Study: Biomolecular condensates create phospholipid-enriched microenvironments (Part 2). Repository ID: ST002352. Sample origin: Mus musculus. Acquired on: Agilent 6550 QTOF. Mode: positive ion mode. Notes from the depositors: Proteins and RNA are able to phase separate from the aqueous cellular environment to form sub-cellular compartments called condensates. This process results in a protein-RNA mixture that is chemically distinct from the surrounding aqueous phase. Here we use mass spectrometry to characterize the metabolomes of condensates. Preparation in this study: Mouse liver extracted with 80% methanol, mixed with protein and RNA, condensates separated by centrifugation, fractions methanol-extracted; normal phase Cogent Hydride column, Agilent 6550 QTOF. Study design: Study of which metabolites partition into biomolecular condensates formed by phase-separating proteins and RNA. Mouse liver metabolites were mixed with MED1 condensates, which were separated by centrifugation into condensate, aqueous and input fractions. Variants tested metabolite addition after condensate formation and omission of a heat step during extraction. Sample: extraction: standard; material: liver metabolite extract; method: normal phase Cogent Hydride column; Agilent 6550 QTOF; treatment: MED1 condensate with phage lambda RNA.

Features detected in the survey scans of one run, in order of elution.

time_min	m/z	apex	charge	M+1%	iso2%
9.26	418.3	1.6e4	-	-	-
9.26	488.4	1.4e4	-	-	-
9.26	210.1	1.3e4	-	-	-
9.28	706.5	3.6e4	1	42	-
9.28	374.2	2.9e4	-	-	-
9.28	386.3	2.1e4	-	-	-
9.28	414.3	1.8e4	-	-	-
9.28	332.2	1.7e4	-	-	-
9.28	446.3	1.5e4	-	-	-
9.28	149.0	1.4e4	-	-	-
9.28	315.3	1.1e4	-	-	-
9.28	217.1	1.1e4	-	-	-
9.29	532.3	3.3e4	1	38	-
9.29	376.2	3.1e4	-	-	-
9.29	346.2	2.9e4	-	-	-
9.29	196.1	2.8e4	-	-	-
9.29	430.4	2.8e4	-	-	-
9.29	430.3	2.8e4	-	-	-
9.29	402.3	2.7e4	-	-	-
9.29	416.3	2.7e4	-	-	-
9.29	388.3	2.5e4	-	-	-
9.29	386.3	2.1e4	-	-	-
9.29	344.2	2.1e4	-	-	-
9.29	330.2	2.0e4	-	-	-
9.29	145.1	1.9e4	-	-	-
9.29	260.1	1.9e4	-	-	-
9.29	400.3	1.8e4	-	-	-
9.29	488.4	1.8e4	-	-	-
9.29	458.3	1.7e4	-	-	-
9.29	316.2	1.6e4	-	-	-
9.29	470.3	1.6e4	-	-	-
9.29	755.4	1.5e4	-	-	-
9.29	460.3	1.4e4	-	-	-
9.29	390.3	1.3e4	-	-	-
9.29	344.3	1.3e4	-	-	-
9.29	486.4	1.3e4	-	-	-
9.29	346.0	1.2e4	-	-	-
9.29	460.4	1.2e4	-	-	-
9.29	456.4	1.1e4	-	-	-
9.31	391.3	3.0e4	1	42	-
9.31	388.3	2.8e4	-	-	-
9.31	416.3	2.5e4	-	-	-
9.31	444.4	2.0e4	-	-	-
9.31	458.4	2.0e4	-	-	-
9.31	404.3	1.9e4	-	-	-
9.31	166.1	1.8e4	-	-	-
9.31	432.3	1.7e4	-	-	-
9.31	432.3	1.7e4	-	-	-
9.31	428.3	1.7e4	-	-	-
9.31	418.3	1.6e4	-	-	-
9.31	404.3	1.5e4	-	-	-
9.31	472.4	1.5e4	-	-	-
9.31	442.3	1.2e4	-	-	-
9.31	330.3	1.2e4	-	-	-
9.32	360.2	3.2e4	-	-	-
9.32	374.3	2.7e4	-	-	-
9.32	358.3	2.2e4	-	-	-
9.32	444.3	2.0e4	-	-	-
9.32	400.3	1.6e4	-	-	-
9.32	123.1	1.1e4	-	-	-
9.32	297.3	1.1e4	-	-	-
9.34	358.1	2.3e4	-	-	-
9.34	390.2	1.9e4	-	-	-
9.34	372.3	1.8e4	-	-	-
9.34	647.1	1.8e4	-	-	-
9.34	414.4	1.6e4	-	-	-
9.37	422.8	1.5e4	-	-	-
9.39	269.2	1.9e4	-	-	-
9.39	227.2	1.9e4	-	-	-
9.39	285.2	1.7e4	-	-	-
9.39	327.3	1.3e4	-	-	-
9.41	705.0	1.5e4	-	-	-
9.42	703.0	1.9e4	-	-	-
9.42	452.1	1.8e4	-	-	-
9.44	206.1	3.8e4	-	-	-
9.47	190.1	2.9e4	-	-	-
9.47	643.1	1.8e4	-	-	-
9.47	701.0	1.8e4	-	-	-
9.49	641.1	3.6e4	-	-	-
9.49	269.2	2.4e4	-	-	-
9.49	313.3	1.9e4	-	-	-
9.49	306.1	1.7e4	-	-	-
9.52	268.1	3.9e4	-	-	-
9.52	61.0	1.8e4	-	-	-
9.52	297.3	1.6e4	-	-	-
9.54	255.2	2.3e4	-	-	-
9.54	227.2	2.2e4	-	-	-
9.56	299.3	1.8e4	-	-	-
9.56	415.2	1.6e4	-	-	-
9.56	654.3	1.6e4	-	-	-
9.56	297.3	1.5e4	-	-	-
9.57	121.1	2.7e4	-	-	-
9.57	333.1	2.7e4	-	-	-
9.57	241.2	2.5e4	-	-	-
9.57	359.1	2.3e4	-	-	-
9.57	262.1	1.9e4	-	-	-
9.57	210.1	1.5e4	-	-	-
9.59	177.1	3.0e4	-	-	-
9.59	251.0	2.9e4	-	-	-
9.59	285.2	2.0e4	-	-	-
9.59	192.1	1.9e4	-	-	-
9.59	387.0	1.5e4	-	-	-
9.61	317.1	3.8e4	-	-	-
9.61	147.1	3.2e4	-	-	-
9.61	279.1	2.9e4	-	-	-
9.61	271.2	1.6e4	-	-	-
9.61	364.1	1.6e4	-	-	-
9.62	316.1	3.4e4	-	-	-
9.62	176.1	3.0e4	-	-	-
9.62	222.1	2.2e4	-	-	-
9.62	342.0	1.7e4	-	-	-
9.64	219.1	2.6e4	-	-	-
9.64	318.3	2.3e4	-	-	-
9.64	213.2	2.3e4	-	-	-
9.66	202.1	2.6e4	-	-	-
9.69	104.1	3.9e4	-	-	-
9.71	146.1	2.9e4	-	-	-
9.72	656.1	2.9e4	-	-	-
9.74	201.1	2.9e4	-	-	-
9.80	313.1	3.0e4	-	-	-
9.80	291.3	2.5e4	-	-	-
9.85	813.7	3.9e4	-	-	-
9.85	386.1	3.9e4	-	-	-
9.94	89.1	2.6e4	-	-	-
9.95	641.1	2.5e4	-	-	-
9.97	176.1	2.5e4	-	-	-
9.97	205.1	2.4e4	-	-	-
10.00	731.6	3.3e4	-	-	-
10.02	106.0	3.7e4	-	-	-
10.02	203.1	2.8e4	-	-	-
10.02	262.2	2.0e4	-	-	-
10.13	781.6	3.2e4	-	-	-
10.15	340.1	2.9e4	-	-	-
10.17	689.6	2.8e4	-	-	-
10.19	332.2	1.9e4	-	-	-
10.19	504.3	1.9e4	-	-	-
10.19	391.3	1.7e4	-	-	-
10.20	131.1	3.4e4	-	-	-
10.20	262.2	3.3e4	-	-	-
10.20	59.1	2.9e4	-	-	-
10.20	690.1	2.5e4	-	-	-
10.22	306.1	3.3e4	-	-	-
10.25	133.1	3.2e4	-	-	-
10.27	240.1	3.1e4	-	-	-
10.28	646.3	3.1e4	-	-	-
10.28	583.1	3.0e4	-	-	-
10.30	165.1	3.8e4	-	-	-
10.30	351.2	2.9e4	-	-	-
10.33	173.1	3.2e4	-	-	-
10.45	542.3	2.8e4	-	-	-
10.47	84.0	3.2e4	-	-	-
10.48	385.1	3.4e4	-	-	-
10.55	333.1	2.7e4	-	-	-
10.56	173.1	2.6e4	-	-	-
10.60	159.1	3.4e4	-	-	-
10.60	325.0	2.6e4	-	-	-
10.62	131.1	2.7e4	-	-	-
10.62	446.3	2.6e4	-	-	-
10.62	249.1	2.3e4	-	-	-
10.63	118.1	3.8e4	-	-	-
10.63	60.0	2.6e4	-	-	-
10.65	624.3	3.6e4	-	-	-
10.65	351.2	2.7e4	-	-	-
10.66	222.1	3.6e4	-	-	-
10.66	494.3	2.5e4	-	-	-
10.83	242.3	3.2e4	-	-	-
10.83	556.3	3.0e4	-	-	-
10.90	916.2	3.9e4	-	-	-
11.16	153.1	2.9e4	-	-	-
11.18	482.4	2.8e4	-	-	-
11.26	191.1	3.2e4	-	-	-
11.28	222.1	3.8e4	-	-	-
11.29	695.1	3.5e4	-	-	-
11.31	426.0	3.9e4	-	-	-
11.33	173.1	3.2e4	-	-	-
11.34	145.1	3.6e4	-	-	-
11.36	159.1	3.1e4	-	-	-
11.38	200.1	2.3e4	-	-	-
11.44	111.1	3.4e4	-	-	-
11.44	265.0	2.3e4	-	-	-
11.49	60.1	3.5e4	-	-	-
11.49	60.0	2.3e4	-	-	-
11.51	224.1	2.8e4	-	-	-
11.53	196.1	3.2e4	-	-	-
11.53	254.2	2.2e4	-	-	-
11.53	224.2	2.0e4	-	-	-
11.54	232.1	2.8e4	-	-	-
11.54	210.2	2.6e4	-	-	-
11.54	169.1	2.0e4	-	-	-
11.57	73.1	2.8e4	-	-	-
11.59	616.2	2.0e4	-	-	-
11.61	198.2	3.4e4	-	-	-
11.61	192.2	3.3e4	-	-	-
11.61	129.1	2.8e4	-	-	-
11.86	274.2	1.9e4	-	-	-
11.89	168.1	2.7e4	-	-	-
11.89	198.2	1.4e4	-	-	-
11.92	129.1	1.6e4	-	-	-
11.94	921.2	2.8e4	-	-	-
11.94	309.0	2.5e4	-	-	-
11.96	915.2	2.4e4	-	-	-
11.96	317.1	1.7e4	-	-	-
11.99	473.3	2.2e4	-	-	-
11.99	297.1	1.8e4	-	-	-
12.05	132.1	1.7e4	-	-	-
12.09	60.0	1.7e4	-	-	-
12.15	165.1	1.4e4	-	-	-
12.32	304.2	3.8e4	-	-	-
12.34	695.4	2.3e4	-	-	-
12.42	901.2	2.5e4	-	-	-
12.48	176.1	3.0e4	-	-	-
12.57	102.1	3.5e4	-	-	-
12.57	159.1	3.1e4	-	-	-
12.57	235.1	1.9e4	-	-	-
12.57	785.2	1.6e4	-	-	-
12.58	222.1	1.8e4	-	-	-
12.62	744.1	1.7e4	-	-	-
12.88	60.0	1.8e4	-	-	-
12.95	915.2	1.8e4	-	-	-
13.11	317.1	1.6e4	-	-	-
13.15	60.0	1.6e4	-	-	-
13.29	901.2	2.7e4	-	-	-
13.36	332.2	2.9e4	-	-	-
13.51	372.1	1.9e4	-	-	-
13.54	159.1	2.0e4	-	-	-
13.63	276.1	3.0e4	-	-	-
13.64	329.1	2.8e4	-	-	-
13.66	304.2	3.8e4	-	-	-
13.72	288.1	3.9e4	-	-	-
14.17	321.1	2.4e4	-	-	-
14.32	233.1	2.8e4	-	-	-
14.39	385.1	3.6e4	-	-	-
14.87	372.1	2.4e4	-	-	-
14.88	233.1	2.5e4	-	-	-
15.33	104.1	2.9e4	-	-	-
15.35	361.1	2.4e4	-	-	-
15.56	385.1	3.2e4	-	-	-
16.49	119.1	3.6e4	-	-	-
17.41	174.1	3.4e4	-	-	-
17.71	347.0	3.7e4	-	-	-
18.92	393.1	1.0e4	-	-	-
19.02	629.2	2.0e4	-	-	-
19.05	393.1	1.0e4	-	-	-
19.10	651.1	1.8e4	-	-	-
19.20	350.2	1.1e4	-	-	-
19.22	368.1	1.6e4	-	-	-
19.22	922.0	1.3e4	-	-	-
19.23	359.0	2.5e4	-	-	-
19.23	695.4	1.1e4	-	-	-
19.27	105.0	3.5e4	-	-	-
19.30	64.0	3.0e4	-	-	-
19.30	331.1	3.0e4	-	-	-
19.40	393.1	1.1e4	-	-	-
19.43	187.1	1.3e4	-	-	-
19.51	249.1	1.0e4	-	-	-
19.58	318.1	1.9e4	-	-	-
19.68	206.1	1.7e4	-	-	-
20.01	187.1	1.1e4	-	-	-
20.19	922.0	1.3e4	-	-	-
20.41	222.1	1.5e4	-	-	-
20.75	296.1	2.7e4	-	-	-
20.94	371.1	2.0e4	-	-	-
20.95	222.1	1.5e4	-	-	-
20.97	249.1	1.4e4	-	-	-
21.61	321.1	2.8e4	-	-	-
21.96	317.1	3.1e4	-	-	-
22.03	317.1	2.6e4	-	-	-
22.31	129.1	1.2e4	-	-	-
22.34	296.0	1.5e4	-	-	-
22.49	249.1	1.9e4	-	-	-
22.61	119.1	1.4e4	-	-	-
22.64	330.1	2.0e4	-	-	-
22.74	306.1	9.2e3	-	-	-
22.81	279.0	8.5e3	-	-	-
22.81	371.1	5.3e3	-	-	-
22.84	161.1	5.9e3	-	-	-
22.86	317.9	1.1e4	-	-	-
22.91	198.2	6.1e3	-	-	-
22.92	538.9	5.7e3	-	-	-
22.94	279.0	1.2e4	-	-	-
22.94	306.1	9.7e3	-	-	-
22.94	146.1	4.9e3	-	-	-
22.97	255.0	6.2e3	-	-	-
22.97	342.2	4.8e3	-	-	-
22.99	177.1	3.3e4	-	-	-
22.99	173.1	7.4e3	-	-	-
23.00	518.9	1.2e4	-	-	-
23.00	461.0	5.2e3	-	-	-
23.00	384.0	5.0e3	-	-	-
23.02	721.9	5.7e3	-	-	-
23.05	321.1	2.4e4	-	-	-
23.09	333.0	1.2e4	-	-	-
23.10	306.1	1.1e4	-	-	-
23.12	146.1	6.8e3	-	-	-
23.15	321.1	2.6e4	-	-	-
23.15	275.0	9.3e3	-	-	-
23.15	339.0	7.6e3	-	-	-
23.19	617.9	1.6e4	-	-	-
23.20	303.0	1.2e4	-	-	-
23.20	143.1	7.9e3	-	-	-
23.20	291.1	6.6e3	-	-	-
23.22	249.1	2.8e4	-	-	-
23.22	514.9	1.4e4	-	-	-
23.22	383.3	1.1e4	-	-	-
23.27	513.9	3.9e4	-	-	-
23.29	249.1	2.7e4	-	-	-
23.34	392.0	1.3e4	-	-	-
23.34	450.0	9.3e3	-	-	-
23.34	291.1	7.8e3	-	-	-
23.35	327.0	2.0e4	-	-	-
23.35	184.1	1.5e4	-	-	-
23.35	435.0	1.2e4	-	-	-
23.35	163.1	9.4e3	-	-	-
23.37	528.0	1.2e4	-	-	-
23.42	249.1	2.8e4	-	-	-
23.43	317.1	9.5e3	-	-	-
23.47	418.0	1.5e4	-	-	-
23.48	515.9	9.0e3	-	-	-
23.50	289.0	1.3e4	-	-	-
23.50	616.9	1.2e4	-	-	-
23.53	436.0	2.4e4	-	-	-
23.53	215.0	1.6e4	-	-	-
23.55	512.9	1.9e4	-	-	-
23.55	462.0	8.2e3	-	-	-
23.67	330.1	3.3e4	-	-	-
23.67	249.1	2.9e4	-	-	-
23.68	342.0	1.8e4	-	-	-
23.77	236.1	3.2e4	-	-	-
23.90	306.1	1.4e4	-	-	-
23.90	333.0	9.2e3	-	-	-
23.93	279.0	1.3e4	-	-	-
23.95	461.4	9.3e3	-	-	-
23.96	340.0	1.7e4	-	-	-
23.98	225.1	1.1e4	-	-	-
24.05	217.1	1.0e4	-	-	-
24.08	321.1	3.3e4	-	-	-
24.08	357.0	2.3e4	-	-	-
24.08	229.0	1.2e4	-	-	-
24.10	372.0	1.6e4	-	-	-
24.13	249.1	2.8e4	-	-	-
24.13	616.9	1.1e4	-	-	-
24.13	359.0	1.1e4	-	-	-
24.15	280.0	2.8e4	-	-	-
24.16	528.0	9.6e3	-	-	-
24.20	333.0	9.2e3	-	-	-
24.21	330.1	3.5e4	-	-	-
24.21	317.1	9.9e3	-	-	-
24.25	241.0	1.2e4	-	-	-
24.26	250.0	2.8e4	-	-	-
24.28	222.1	2.1e4	-	-	-
24.30	262.0	1.4e4	-	-	-
24.64	296.1	1.9e4	-	-	-
24.97	262.0	1.2e4	-	-	-
25.14	296.1	2.3e4	-	-	-
25.20	247.1	2.6e4	-	-	-
25.68	317.1	3.9e4	-	-	-
25.78	119.1	1.1e4	-	-	-
26.00	331.1	1.2e4	-	-	-
26.05	189.1	9.5e3	-	-	-
26.21	225.1	7.7e3	-	-	-
26.40	121.0	7.6e3	-	-	-
26.41	638.1	5.3e3	-	-	-
26.41	368.0	5.1e3	-	-	-
26.43	111.1	2.0e4	-	-	-
26.45	629.2	1.4e4	-	-	-
26.45	420.3	6.4e3	-	-	-
26.46	116.1	4.4e3	-	-	-
26.48	462.1	1.8e4	-	-	-
26.48	337.1	1.5e4	-	-	-
26.48	383.3	1.1e4	1	29	-
26.48	147.1	7.7e3	-	-	-
26.48	129.1	6.2e3	-	-	-
26.48	429.3	3.5e3	-	-	-
26.50	117.1	3.6e4	-	-	-
26.50	184.1	1.8e4	-	-	-
26.50	645.1	1.5e4	1	24	-
26.50	667.1	6.5e3	-	-	-
26.50	153.1	6.2e3	-	-	-
26.50	269.2	4.7e3	-	-	-
26.51	176.1	3.0e4	-	-	-
26.51	149.1	1.8e4	-	-	-
26.51	375.0	4.8e3	-	-	-
26.51	391.3	4.7e3	-	-	-
26.51	462.4	2.5e3	-	-	-
26.53	353.0	3.1e4	1	15	13
26.53	213.2	3.6e3	-	-	-
26.53	88.1	3.3e3	-	-	-
26.53	411.0	3.2e3	-	-	-
26.55	391.0	1.2e4	-	-	-
26.55	235.1	7.7e3	-	-	-
26.55	759.0	5.3e3	-	-	-
26.56	143.1	2.0e4	-	-	-
26.56	226.2	1.1e4	-	-	-
26.56	212.2	1.1e4	-	-	-
26.56	428.9	7.4e3	-	-	-
26.56	95.0	3.0e3	-	-	-
26.58	255.2	1.0e4	-	-	-
26.58	130.1	1.0e4	-	-	-
26.58	466.9	5.3e3	-	-	-
26.59	218.9	2.7e4	1	24	17
